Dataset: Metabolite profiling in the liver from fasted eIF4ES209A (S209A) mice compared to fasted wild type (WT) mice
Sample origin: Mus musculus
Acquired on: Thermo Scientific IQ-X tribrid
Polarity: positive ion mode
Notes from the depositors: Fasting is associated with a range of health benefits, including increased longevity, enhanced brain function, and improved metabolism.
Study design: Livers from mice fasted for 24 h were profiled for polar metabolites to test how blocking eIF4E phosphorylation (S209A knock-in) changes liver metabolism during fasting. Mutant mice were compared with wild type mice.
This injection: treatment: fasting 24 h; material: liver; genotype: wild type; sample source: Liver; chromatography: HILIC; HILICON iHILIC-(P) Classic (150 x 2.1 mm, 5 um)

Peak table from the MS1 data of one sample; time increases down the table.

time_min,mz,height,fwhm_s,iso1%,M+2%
7.13,380.113,1.0e5,9,-,-
7.13,398.034,9.4e4,15,-,-
7.13,348.071,7.4e4,19,-,-
7.13,680.145,6.1e4,13,-,-
7.13,415.150,5.6e4,6,-,-
7.13,245.150,5.1e4,18,-,-
7.13,163.978,4.4e4,16,-,-
7.13,785.182,3.9e4,7,-,-
7.13,145.044,3.8e4,12,-,-
7.13,542.069,3.6e4,9,-,-
7.13,108.995,2.9e4,9,-,-
7.13,775.074,2.6e4,15,-,-
7.15,174.087,3.3e5,12,8,-
7.15,501.223,1.5e5,10,29,-
7.15,252.034,8.4e4,10,-,-
7.15,265.085,5.8e4,7,-,-
7.15,587.140,2.9e4,15,-,-
7.18,210.089,2.8e5,9,-,-
7.18,127.019,2.4e5,12,-,-
7.18,76.539,1.6e5,8,-,-
7.18,277.140,1.5e5,8,-,-
7.18,199.127,1.0e5,8,-,-
7.18,284.126,6.9e4,7,-,-
7.18,345.097,5.3e4,9,-,-
7.20,146.118,3.2e5,11,-,-
7.20,306.139,2.5e5,6,-,-
7.20,76.538,1.7e5,8,-,-
7.20,103.956,9.5e4,32,-,-
7.20,361.208,7.8e4,10,-,-
7.20,248.112,6.6e4,11,-,-
7.20,538.105,5.9e4,6,-,-
7.20,239.150,5.6e4,12,-,-
7.20,170.081,4.6e4,16,-,-
7.23,102.128,2.9e5,30,-,-
7.23,266.124,2.6e5,9,-,-
7.23,260.161,2.0e5,9,-,-
7.23,214.119,1.8e5,12,-,-
7.23,413.090,1.6e5,8,-,-
7.23,121.966,1.4e5,44,-,-
7.23,663.119,9.1e4,8,-,-
